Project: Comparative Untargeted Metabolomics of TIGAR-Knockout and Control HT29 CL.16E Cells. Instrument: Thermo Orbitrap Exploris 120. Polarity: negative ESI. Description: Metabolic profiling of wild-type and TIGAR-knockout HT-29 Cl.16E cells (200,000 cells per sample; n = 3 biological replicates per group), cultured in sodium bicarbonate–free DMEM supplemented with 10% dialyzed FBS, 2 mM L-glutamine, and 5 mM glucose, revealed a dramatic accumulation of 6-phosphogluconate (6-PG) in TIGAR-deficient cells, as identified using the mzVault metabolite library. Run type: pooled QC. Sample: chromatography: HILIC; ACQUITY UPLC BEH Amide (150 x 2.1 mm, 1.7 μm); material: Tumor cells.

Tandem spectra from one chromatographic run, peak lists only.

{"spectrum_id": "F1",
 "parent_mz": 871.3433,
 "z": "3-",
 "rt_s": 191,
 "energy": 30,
 "peaks": [[202.056, 58], [202.079, 999], [203.087, 799], [443.988, 45]]}

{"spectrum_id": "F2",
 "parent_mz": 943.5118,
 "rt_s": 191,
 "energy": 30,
 "peaks": [[140.976, 184], [142.973, 195], [202.079, 999], [203.086, 528], [426.988, 173], [427.651, 151], [496.992, 184], [497.659, 307], [498.326, 385], [498.989, 239], [499.655, 276], [514.660, 162], [515.327, 415], [515.992, 493], [516.658, 427], [516.989, 148], [517.324, 293], [532.994, 206], [533.661, 248], [534.324, 287], [534.990, 218], [550.661, 252], [551.327, 422], [551.995, 417], [552.658, 523], [553.325, 261], [568.995, 207], [569.664, 175], [570.329, 155], [570.991, 179], [585.997, 160], [586.663, 269], [587.327, 257], [587.994, 245], [588.660, 181], [605.660, 152]]}

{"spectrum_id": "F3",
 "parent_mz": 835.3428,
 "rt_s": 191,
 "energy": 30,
 "peaks": [[202.079, 999], [203.086, 449], [461.992, 41], [515.993, 47]]}

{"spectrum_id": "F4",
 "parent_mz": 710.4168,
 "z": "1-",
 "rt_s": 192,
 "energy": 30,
 "peaks": [[168.043, 50], [171.103, 999], [172.106, 152], [199.134, 64], [202.079, 185], [203.086, 96], [253.217, 76], [255.233, 53], [281.249, 592], [282.252, 205], [283.263, 86]]}

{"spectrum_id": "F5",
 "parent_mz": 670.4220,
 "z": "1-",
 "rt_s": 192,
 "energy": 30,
 "peaks": [[171.102, 790], [172.107, 44], [202.079, 999], [203.086, 501], [255.232, 109], [466.330, 111], [620.427, 64]]}

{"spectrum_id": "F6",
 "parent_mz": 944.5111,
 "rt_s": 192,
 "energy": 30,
 "peaks": [[140.976, 164], [142.973, 159], [202.079, 999], [203.086, 479], [444.656, 176], [497.657, 264], [498.324, 363], [498.989, 438], [499.655, 341], [515.329, 198], [515.990, 351], [516.657, 564], [517.323, 395], [517.990, 390], [532.995, 159], [533.661, 297], [534.325, 243], [534.993, 314], [535.656, 235], [536.325, 170], [550.662, 223], [551.328, 318], [551.994, 445], [552.660, 520], [553.325, 325], [553.992, 252], [568.994, 218], [569.661, 245], [570.325, 206], [570.994, 233], [586.665, 182], [587.329, 290], [587.995, 322], [588.659, 280], [589.324, 168], [606.328, 165]]}

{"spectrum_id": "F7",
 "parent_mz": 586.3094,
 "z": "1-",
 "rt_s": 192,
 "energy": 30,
 "peaks": [[168.044, 62], [202.079, 999], [203.086, 493], [281.249, 739], [282.252, 305], [283.256, 66], [303.232, 60]]}

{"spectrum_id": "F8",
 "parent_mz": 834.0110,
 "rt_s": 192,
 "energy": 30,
 "peaks": [[202.079, 999], [203.086, 539]]}

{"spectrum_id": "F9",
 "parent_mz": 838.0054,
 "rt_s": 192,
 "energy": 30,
 "peaks": [[140.976, 390], [142.973, 436], [193.979, 163], [195.977, 190], [197.972, 112], [202.079, 999], [203.086, 579], [354.984, 107], [355.983, 127], [409.986, 204], [410.986, 133], [435.489, 202], [436.488, 252], [437.485, 179], [438.485, 111], [460.989, 125], [461.991, 323], [462.989, 512], [463.988, 411], [464.985, 372], [465.986, 135], [480.655, 113], [481.322, 141], [488.492, 174], [489.491, 307], [490.490, 358], [491.487, 303], [492.488, 119], [498.326, 195], [498.991, 182], [499.656, 149], [515.993, 190], [516.991, 190], [517.990, 179], [518.990, 125], [543.493, 114]]}

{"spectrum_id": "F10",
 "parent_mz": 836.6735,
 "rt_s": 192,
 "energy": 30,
 "peaks": [[87.973, 41], [125.946, 42], [132.868, 40], [140.976, 163], [142.974, 88], [195.977, 66], [201.073, 42], [202.079, 999], [202.102, 57], [203.086, 504], [355.986, 69], [390.986, 51], [409.986, 48], [436.493, 76], [437.489, 47], [459.992, 50], [460.994, 55], [461.995, 116], [462.983, 95], [463.990, 120], [464.987, 50], [487.495, 68], [488.497, 126], [489.491, 90], [490.492, 97], [498.329, 72], [498.987, 66], [514.997, 42], [515.999, 47], [516.991, 87], [517.317, 40], [542.499, 53]]}

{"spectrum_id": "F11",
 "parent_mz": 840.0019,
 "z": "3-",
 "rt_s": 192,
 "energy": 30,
 "peaks": [[195.977, 82], [202.079, 999], [203.086, 661], [205.565, 56], [303.368, 60], [409.986, 115], [411.981, 109], [412.653, 91], [428.982, 67], [499.083, 65], [516.987, 63], [517.990, 89], [565.041, 58], [571.992, 60], [1147.233, 76]]}

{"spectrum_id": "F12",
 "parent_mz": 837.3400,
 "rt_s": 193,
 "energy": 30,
 "peaks": [[87.973, 197], [140.976, 701], [142.973, 654], [193.979, 260], [195.976, 377], [197.974, 178], [202.079, 999], [203.086, 454], [355.985, 225], [356.983, 229], [408.986, 187], [409.984, 321], [434.488, 206], [435.486, 310], [436.486, 419], [437.487, 189], [460.992, 268], [461.992, 486], [462.990, 927], [463.988, 563], [464.987, 435], [481.988, 200], [488.493, 434], [489.490, 687], [490.491, 482], [491.488, 417], [497.661, 192], [498.322, 355], [498.990, 380], [499.655, 284], [500.322, 185], [514.995, 176], [515.993, 367], [516.990, 267], [517.990, 333], [543.491, 183]]}

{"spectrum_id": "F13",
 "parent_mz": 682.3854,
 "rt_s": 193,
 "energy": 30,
 "peaks": [[171.103, 788], [202.079, 597], [203.087, 325], [253.217, 999], [254.221, 78], [632.396, 50]]}

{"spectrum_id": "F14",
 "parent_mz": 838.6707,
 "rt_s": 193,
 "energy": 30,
 "peaks": [[87.973, 42], [140.977, 100], [142.973, 124], [144.970, 42], [183.066, 43], [195.978, 84], [202.056, 80], [202.079, 999], [202.102, 47], [203.086, 572], [355.983, 58], [357.982, 42], [409.986, 70], [411.983, 42], [435.493, 75], [436.489, 47], [437.490, 67], [461.990, 53], [462.990, 140], [463.990, 121], [464.989, 121], [489.489, 64], [490.491, 118], [491.488, 108], [498.329, 53], [498.992, 45], [499.659, 49], [499.979, 51], [500.322, 89], [515.995, 79], [516.995, 57], [517.992, 94], [518.995, 62], [519.985, 42], [569.993, 55]]}

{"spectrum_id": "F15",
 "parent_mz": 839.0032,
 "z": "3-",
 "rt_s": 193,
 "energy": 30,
 "peaks": [[195.977, 284], [202.079, 971], [203.087, 668], [409.320, 591], [409.987, 812], [410.651, 880], [410.982, 427], [411.316, 410], [411.982, 373], [426.987, 367], [427.652, 866], [428.318, 999], [428.982, 701], [429.651, 474], [436.490, 277], [446.655, 329], [463.987, 394], [464.984, 419], [489.491, 475], [490.493, 418], [491.489, 508], [499.655, 391], [500.317, 520], [500.989, 270], [515.992, 501], [516.992, 588], [517.320, 420], [517.989, 723], [518.980, 371], [519.988, 307], [544.491, 478], [545.490, 333], [570.993, 411], [597.497, 350], [598.491, 362], [789.588, 299]]}

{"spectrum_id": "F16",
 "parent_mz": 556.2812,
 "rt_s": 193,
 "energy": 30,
 "peaks": [[168.044, 76], [183.078, 62], [202.079, 475], [203.086, 221], [227.066, 82], [253.217, 999], [254.220, 105], [261.056, 44], [270.076, 51]]}

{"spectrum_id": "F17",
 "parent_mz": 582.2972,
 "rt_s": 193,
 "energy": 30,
 "peaks": [[168.043, 81], [202.079, 880], [203.086, 396], [279.233, 999], [280.237, 122]]}

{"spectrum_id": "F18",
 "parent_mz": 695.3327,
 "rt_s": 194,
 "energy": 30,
 "peaks": [[87.973, 43], [140.976, 46], [142.973, 68], [171.103, 101], [195.977, 48], [201.073, 55], [202.079, 999], [203.086, 548], [354.987, 63], [355.985, 105], [356.985, 60], [409.987, 84], [462.988, 53]]}

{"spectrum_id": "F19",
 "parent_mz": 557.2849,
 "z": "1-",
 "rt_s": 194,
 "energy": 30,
 "peaks": [[168.043, 98], [202.079, 360], [203.086, 164], [224.070, 55], [253.217, 999], [254.221, 255], [255.233, 516], [270.075, 77]]}

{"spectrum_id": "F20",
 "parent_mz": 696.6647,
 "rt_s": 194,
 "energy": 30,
 "peaks": [[87.973, 44], [89.970, 42], [125.947, 59], [140.976, 48], [142.973, 41], [157.088, 56], [171.103, 152], [201.071, 44], [202.079, 999], [203.086, 491], [267.234, 59], [281.251, 53], [355.987, 75], [356.982, 82], [411.984, 53]]}

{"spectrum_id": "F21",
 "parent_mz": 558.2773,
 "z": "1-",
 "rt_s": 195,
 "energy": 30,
 "peaks": [[168.043, 142], [202.079, 403], [203.086, 174], [224.070, 52], [253.217, 881], [254.221, 296], [255.233, 999], [256.237, 67], [270.075, 92]]}

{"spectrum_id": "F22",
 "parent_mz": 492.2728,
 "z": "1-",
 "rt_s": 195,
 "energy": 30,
 "peaks": [[140.012, 57], [202.056, 74], [202.079, 999], [203.087, 528], [267.233, 702], [268.238, 81]]}

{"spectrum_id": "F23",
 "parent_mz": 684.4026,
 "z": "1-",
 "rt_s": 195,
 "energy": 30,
 "peaks": [[171.103, 999], [172.106, 71], [202.079, 55], [253.217, 104], [255.233, 431], [256.236, 45], [480.309, 61], [634.408, 57]]}

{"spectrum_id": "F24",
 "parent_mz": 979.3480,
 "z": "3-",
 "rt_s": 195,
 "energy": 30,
 "peaks": [[201.073, 74], [202.079, 999], [203.087, 706], [246.931, 55], [445.323, 63], [461.655, 117], [462.993, 70], [480.321, 61], [480.659, 160], [481.326, 102], [481.991, 86], [496.998, 80], [497.659, 139], [498.326, 188], [498.663, 74], [498.996, 197], [499.660, 172], [500.982, 57], [531.178, 72], [558.120, 53], [575.389, 64], [693.177, 60], [1276.433, 68], [1386.444, 63], [1859.801, 64]]}

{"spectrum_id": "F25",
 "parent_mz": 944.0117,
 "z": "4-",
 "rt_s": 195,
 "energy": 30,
 "peaks": [[202.079, 999], [203.086, 625], [462.990, 96], [480.664, 97], [481.322, 79], [497.662, 145], [498.327, 157], [498.990, 126], [499.658, 144], [588.009, 94], [588.666, 112], [624.000, 176], [641.667, 146], [642.003, 70], [642.332, 184], [657.342, 156], [658.004, 107], [658.670, 169], [659.337, 280], [659.665, 69], [659.999, 148], [660.660, 81], [674.355, 72], [676.344, 184], [677.010, 115], [678.329, 90], [692.677, 148], [693.342, 168], [693.671, 97], [694.008, 229], [694.665, 145], [695.340, 282], [695.654, 83], [696.000, 84], [885.553, 82], [2868.182, 78]]}

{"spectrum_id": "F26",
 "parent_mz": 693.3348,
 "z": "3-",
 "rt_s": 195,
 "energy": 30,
 "peaks": [[202.079, 999], [203.086, 529], [306.573, 45], [341.754, 53], [382.483, 54], [383.837, 45], [408.991, 69], [434.488, 89], [435.490, 142], [436.486, 67], [460.995, 76], [461.992, 89], [574.476, 45], [612.752, 42]]}

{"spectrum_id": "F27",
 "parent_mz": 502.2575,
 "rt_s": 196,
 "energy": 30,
 "peaks": [[140.012, 64], [201.072, 44], [202.079, 999], [203.086, 540], [277.217, 361], [303.234, 54], [304.237, 119], [305.249, 381]]}

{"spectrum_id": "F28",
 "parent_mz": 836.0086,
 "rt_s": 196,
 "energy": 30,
 "peaks": [[123.949, 160], [140.976, 540], [142.973, 446], [152.996, 700], [193.979, 229], [195.976, 227], [202.079, 849], [203.086, 424], [281.249, 163], [283.265, 999], [284.269, 511], [354.986, 175], [355.986, 148], [407.988, 174], [408.988, 177], [409.985, 247], [419.256, 245], [434.489, 185], [435.489, 238], [436.489, 247], [437.484, 186], [460.992, 389], [461.990, 482], [462.988, 588], [463.989, 349], [487.494, 224], [488.492, 476], [489.490, 554], [490.488, 351], [496.993, 178], [497.657, 272], [498.323, 315], [498.990, 148], [514.996, 208], [515.992, 273], [516.990, 193]]}

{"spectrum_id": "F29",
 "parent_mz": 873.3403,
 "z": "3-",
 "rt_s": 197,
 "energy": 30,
 "peaks": [[202.079, 999], [203.086, 755], [426.991, 134], [427.656, 203], [427.991, 79], [428.321, 85], [444.656, 61], [445.318, 65], [445.987, 97], [447.321, 64], [558.269, 59], [850.695, 60], [2189.618, 59], [2190.743, 63]]}

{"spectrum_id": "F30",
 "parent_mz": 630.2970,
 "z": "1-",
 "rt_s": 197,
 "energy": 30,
 "peaks": [[168.044, 49], [202.079, 999], [203.086, 453], [283.243, 91], [327.233, 139]]}

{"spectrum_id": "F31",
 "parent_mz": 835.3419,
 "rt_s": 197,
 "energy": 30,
 "peaks": [[96.970, 41], [140.976, 83], [142.974, 40], [152.996, 477], [202.079, 999], [203.086, 490], [223.001, 63], [241.011, 358], [253.218, 180], [254.222, 61], [255.233, 251], [259.023, 64], [281.248, 455], [282.252, 84], [283.264, 758], [283.301, 43], [284.269, 94], [297.039, 62], [327.232, 51], [329.250, 43], [355.987, 52], [391.224, 150], [408.995, 40], [419.259, 141], [437.271, 81], [460.988, 51], [461.992, 85], [463.985, 40], [487.490, 63], [488.494, 80], [489.493, 46], [515.992, 89], [553.275, 166], [581.309, 57]]}

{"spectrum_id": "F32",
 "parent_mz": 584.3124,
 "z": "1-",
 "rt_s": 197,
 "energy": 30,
 "peaks": [[168.043, 63], [270.075, 47], [281.249, 999], [282.252, 109]]}

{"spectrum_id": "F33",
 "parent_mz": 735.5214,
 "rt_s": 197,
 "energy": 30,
 "peaks": [[78.959, 72], [168.043, 290], [202.079, 409], [203.087, 237], [685.529, 999], [686.530, 315]]}

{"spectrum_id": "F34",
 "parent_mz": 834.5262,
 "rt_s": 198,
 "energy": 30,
 "peaks": [[152.996, 466], [202.079, 660], [203.086, 332], [223.002, 212], [241.012, 926], [253.217, 517], [254.222, 78], [255.233, 522], [259.024, 77], [279.235, 77], [281.249, 999], [282.252, 146], [283.264, 432], [284.267, 44], [297.037, 131], [315.052, 55], [389.211, 70], [391.225, 222], [417.240, 189], [418.247, 43], [419.255, 120], [437.268, 43], [553.280, 235], [571.288, 58], [579.295, 171], [580.300, 66], [581.306, 93], [597.306, 43], [834.520, 363]]}

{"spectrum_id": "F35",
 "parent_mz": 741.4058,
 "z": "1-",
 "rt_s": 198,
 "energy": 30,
 "peaks": [[99.009, 95], [168.043, 129], [202.055, 60], [202.079, 999], [203.086, 519], [228.106, 607], [228.133, 44], [253.219, 102], [255.232, 322], [688.545, 268], [689.551, 192], [690.558, 134], [691.425, 45]]}

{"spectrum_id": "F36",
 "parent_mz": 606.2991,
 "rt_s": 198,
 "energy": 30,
 "peaks": [[143.071, 48], [168.044, 44], [202.079, 999], [203.086, 509], [301.215, 51], [303.233, 175]]}

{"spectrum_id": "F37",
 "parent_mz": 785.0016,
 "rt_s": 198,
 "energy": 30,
 "peaks": [[152.996, 169], [202.079, 999], [203.086, 451], [277.220, 41], [279.233, 76], [281.248, 238], [283.262, 137], [462.991, 51]]}

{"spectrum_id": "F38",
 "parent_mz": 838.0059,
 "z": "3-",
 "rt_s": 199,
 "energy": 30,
 "peaks": [[195.976, 227], [202.079, 814], [203.087, 464], [241.012, 448], [255.233, 536], [256.236, 279], [282.252, 270], [283.263, 354], [324.218, 747], [408.652, 232], [409.321, 420], [409.986, 810], [410.652, 541], [411.316, 290], [426.320, 230], [426.989, 422], [427.654, 671], [428.319, 740], [428.983, 513], [445.986, 255], [462.988, 297], [463.987, 328], [464.986, 254], [489.492, 316], [490.490, 369], [491.486, 303], [498.991, 242], [515.994, 514], [516.988, 443], [517.988, 498], [543.490, 343], [544.490, 335], [555.287, 236], [570.993, 298], [787.522, 999], [788.529, 457]]}

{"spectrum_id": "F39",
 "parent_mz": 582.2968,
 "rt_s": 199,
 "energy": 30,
 "peaks": [[152.996, 44], [168.044, 65], [202.055, 52], [202.079, 999], [203.086, 481], [224.069, 41], [277.218, 44], [279.233, 796], [279.270, 52], [280.236, 74]]}

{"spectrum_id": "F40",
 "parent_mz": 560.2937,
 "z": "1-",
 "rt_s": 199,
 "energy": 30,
 "peaks": [[168.043, 83], [202.079, 172], [203.086, 79], [253.217, 105], [254.221, 148], [255.233, 999], [256.236, 313], [257.240, 48], [270.074, 55]]}
